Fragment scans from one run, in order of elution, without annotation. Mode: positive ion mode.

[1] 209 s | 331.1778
131.054=12
137.029=33
145.070=19
147.014=100
161.032=28
213.069=10
277.144=11
295.157=12
313.168=11
331.177=47

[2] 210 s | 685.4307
183.124=83
211.122=100
217.113=40
231.150=30
245.110=63
324.215=38
342.170=21
441.301=48
455.259=23
685.430=21

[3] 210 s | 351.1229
91.016=4
110.038=4
119.015=22
120.018=3
120.048=3
147.014=100
148.018=12
159.065=3
248.123=3
280.116=5

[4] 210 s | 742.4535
155.053=52
183.124=86
211.122=100
231.150=32
284.124=26
324.215=39
399.194=27
441.301=74
512.283=26
742.452=27

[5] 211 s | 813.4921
183.124=71
211.122=97
217.112=42
226.099=49
324.215=47
345.181=50
441.301=100
583.323=37
696.411=32
813.489=48

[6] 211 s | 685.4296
183.124=94
211.122=100
217.112=43
229.135=39
231.150=28
245.110=59
324.215=45
342.170=24
360.181=46
441.300=46

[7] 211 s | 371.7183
70.022=34
86.057=51
120.047=39
127.054=55
155.053=100
183.124=58
211.123=31
217.110=30
245.109=20
284.123=66

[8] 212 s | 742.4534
155.053=53
183.124=84
211.122=100
231.150=31
284.124=27
324.216=37
399.194=25
441.301=67
484.286=23
625.371=23

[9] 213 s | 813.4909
86.057=66
120.049=59
183.124=100
211.123=97
217.114=52
229.135=73
329.161=79
360.179=52
441.302=75
491.282=57

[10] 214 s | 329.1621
123.011=23
137.029=41
147.014=23
161.032=23
213.069=16
233.076=14
235.092=17
249.108=17
293.139=25
329.162=100

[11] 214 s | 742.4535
86.057=29
155.053=52
183.125=100
211.122=99
229.134=46
231.149=34
324.213=31
329.164=27
399.193=25
441.302=69

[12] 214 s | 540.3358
86.057=100
120.048=14
155.053=12
199.157=18
207.091=28
226.099=14
245.167=41
268.148=12
296.146=27
329.161=15

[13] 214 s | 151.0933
80.009=4
95.023=5
107.026=26
108.033=100
109.041=52
121.043=20
124.040=4
135.060=10
136.069=19
151.093=37

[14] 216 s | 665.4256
86.057=90
183.124=34
199.157=23
211.122=25
229.134=67
310.198=32
338.195=100
423.290=52
451.285=89
452.288=29

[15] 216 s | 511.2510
70.023=11
86.056=9
120.047=14
130.032=13
227.097=100
228.101=17
229.135=11
255.095=61
256.097=16
283.092=15

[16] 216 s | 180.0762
109.018=13
118.030=9
120.011=11
124.042=8
133.021=21
134.028=13
146.031=19
147.038=100
162.063=31
180.076=12

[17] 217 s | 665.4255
86.057=100
183.124=44
194.094=26
211.122=44
229.135=56
310.199=27
338.196=90
342.227=28
423.288=36
451.286=60

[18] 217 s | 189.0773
95.011=24
118.031=14
131.030=29
132.037=32
145.046=100
146.030=15
146.055=80
147.061=47
161.078=14
189.077=50

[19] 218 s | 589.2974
70.023=3
86.057=4
120.047=6
136.044=3
183.124=4
211.122=3
217.112=4
245.109=7
287.095=5
589.297=100

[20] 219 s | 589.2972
86.057=7
110.036=6
120.047=13
129.070=6
183.124=7
211.122=8
217.112=10
245.110=10
287.095=6
589.298=100

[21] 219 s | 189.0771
107.022=11
118.031=16
121.040=12
131.029=21
132.037=17
145.045=100
146.054=47
147.059=26
171.065=11
189.076=35

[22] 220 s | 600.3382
70.023=33
86.057=37
110.036=25
116.036=23
120.047=100
129.070=43
183.125=27
195.063=23
229.134=91
230.135=25

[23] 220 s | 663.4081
70.022=13
86.057=4
183.124=22
211.124=6
229.134=100
230.138=13
239.119=6
322.163=29
323.165=7
407.256=4

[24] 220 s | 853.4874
183.124=100
211.122=42
266.098=39
324.214=19
385.179=69
413.174=82
441.301=31
510.229=33
595.322=46
623.320=43

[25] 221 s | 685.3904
86.057=7
110.036=4
120.047=6
183.123=8
184.084=5
229.135=7
475.247=5
572.304=30
573.307=7
685.391=100

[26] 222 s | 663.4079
70.022=16
86.058=8
110.036=8
120.048=16
129.070=11
183.124=27
211.122=10
229.134=100
230.138=16
322.164=26

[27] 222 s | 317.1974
84.041=34
110.036=29
129.070=41
159.089=39
197.108=37
246.131=82
253.177=100
271.189=86
291.156=55
299.188=47

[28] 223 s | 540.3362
70.023=28
86.057=100
110.036=40
120.048=58
129.069=22
136.044=27
183.123=35
195.065=30
211.122=37
229.134=32

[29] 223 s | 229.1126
105.034=95
106.037=8
110.012=15
125.037=100
130.035=8
157.053=7
161.042=8
181.072=9
213.076=8
229.111=12

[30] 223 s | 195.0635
83.020=7
109.004=4
110.011=3
110.036=25
111.020=2
123.010=18
125.038=7
138.035=100
139.038=3
195.064=28

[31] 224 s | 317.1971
110.035=8
129.071=7
134.029=8
174.064=9
203.058=100
204.062=13
211.124=7
246.129=7
253.177=12
271.189=12

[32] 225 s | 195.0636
69.002=2
83.020=8
109.005=4
110.036=23
123.010=16
125.038=4
138.035=100
139.040=4
154.045=3
195.064=23

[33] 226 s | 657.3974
70.022=39
86.056=25
120.046=35
183.124=100
211.121=53
217.112=39
228.150=83
229.135=32
245.110=40
283.150=59

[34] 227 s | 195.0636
69.002=2
83.020=9
109.004=5
110.036=25
123.009=16
125.038=3
138.035=100
139.038=5
195.064=28

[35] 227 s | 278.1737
91.016=43
105.034=51
117.036=57
155.057=38
179.059=40
191.061=100
203.062=33
205.078=56
218.088=70
233.112=71

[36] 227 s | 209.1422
123.022=78
124.030=48
125.037=14
137.042=10
138.098=12
139.093=8
154.045=10
166.083=23
167.091=100
209.143=32

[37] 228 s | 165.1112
80.008=8
96.030=7
103.018=12
107.023=9
121.043=29
122.051=100
123.059=23
130.032=9
135.060=10
165.111=15

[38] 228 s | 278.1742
91.016=50
105.034=60
117.036=64
155.057=37
179.060=39
191.061=100
203.063=38
205.078=52
218.087=64
233.112=56

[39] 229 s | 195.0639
83.020=6
109.004=4
110.036=24
111.020=3
123.010=15
138.035=100
139.039=5
195.064=24

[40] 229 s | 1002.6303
120.047=2
211.121=2
229.134=6
392.248=2
671.410=3
760.466=2
871.540=2
999.419=2
1000.494=3
1002.631=100

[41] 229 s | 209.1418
70.023=10
98.023=12
123.022=73
124.030=43
125.037=21
138.097=9
154.046=14
166.084=19
167.091=100
209.142=33

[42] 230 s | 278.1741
91.016=52
105.034=53
117.036=66
155.057=38
179.059=35
191.061=100
203.063=35
205.078=52
218.088=62
233.112=59

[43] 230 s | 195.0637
83.020=8
109.004=3
110.036=24
123.010=15
138.035=100
139.038=4
195.064=25

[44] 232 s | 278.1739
91.016=48
105.034=52
117.036=70
179.059=38
191.061=100
203.062=38
204.070=38
205.078=56
218.088=71
233.112=59

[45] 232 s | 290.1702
80.993=14
91.016=13
120.045=13
137.040=16
204.053=13
205.063=26
247.113=14
248.120=100
249.121=21
290.169=49

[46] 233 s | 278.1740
91.016=54
105.034=57
117.035=66
155.057=40
179.060=35
191.061=100
203.063=40
205.078=53
218.088=70
233.112=56

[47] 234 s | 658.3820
70.022=17
120.048=21
129.069=16
136.044=12
183.124=22
217.111=20
229.134=100
230.137=15
281.138=13
283.148=38

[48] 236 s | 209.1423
69.002=2
81.003=2
82.012=13
125.075=100
126.077=5
149.078=3
167.091=13
191.130=2
209.142=23

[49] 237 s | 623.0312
331.942=13
393.962=24
413.970=15
415.965=13
455.982=20
475.989=23
477.984=35
540.003=100
558.014=33
623.031=78

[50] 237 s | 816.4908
86.057=11
136.044=100
235.087=11
245.167=12
338.196=46
473.270=33
501.267=77
502.269=21
572.306=63
573.305=20

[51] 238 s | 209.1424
69.002=3
81.005=3
82.012=17
83.019=2
125.074=100
126.078=6
149.078=3
167.091=11
209.142=17

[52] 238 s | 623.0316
331.941=13
393.962=21
413.970=16
415.965=12
455.981=20
475.989=25
477.984=36
540.003=100
558.014=33
623.031=78

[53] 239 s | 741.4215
227.097=11
255.095=53
256.097=8
283.091=100
284.096=20
380.151=92
381.154=22
465.244=10
493.239=19
494.243=8

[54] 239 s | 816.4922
86.058=17
136.045=100
235.090=15
338.196=32
339.201=13
473.269=20
501.268=57
502.268=17
572.304=48
573.307=13

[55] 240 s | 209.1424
69.002=2
81.005=3
82.012=17
125.074=100
126.078=5
149.078=3
167.090=14
209.143=18

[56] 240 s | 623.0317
331.943=9
393.961=22
413.969=14
415.964=14
455.982=18
475.989=23
477.985=37
540.003=100
558.015=32
623.031=79

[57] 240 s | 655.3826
70.023=17
183.124=72
211.123=29
212.124=9
228.150=68
229.149=14
281.134=100
282.136=18
428.209=22
429.211=8

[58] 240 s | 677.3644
70.021=2
120.047=4
129.068=2
229.134=3
307.176=5
422.200=3
494.271=20
495.269=5
675.350=2
677.365=100

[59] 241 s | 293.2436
108.034=2
136.068=13
137.076=4
150.086=6
151.094=54
152.097=5
178.120=6
193.146=100
194.150=12
293.244=15

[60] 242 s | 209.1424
82.013=14
98.023=12
125.074=100
138.098=9
154.044=12
167.033=20
167.091=25
169.049=65
193.052=68
209.143=25

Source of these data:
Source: Paenibacillus
Instrument: impact HD
Material: bacterial culture extract
Medium: Nutrient Broth
Time: 96 h
Treatment: coffee extract
Dataset: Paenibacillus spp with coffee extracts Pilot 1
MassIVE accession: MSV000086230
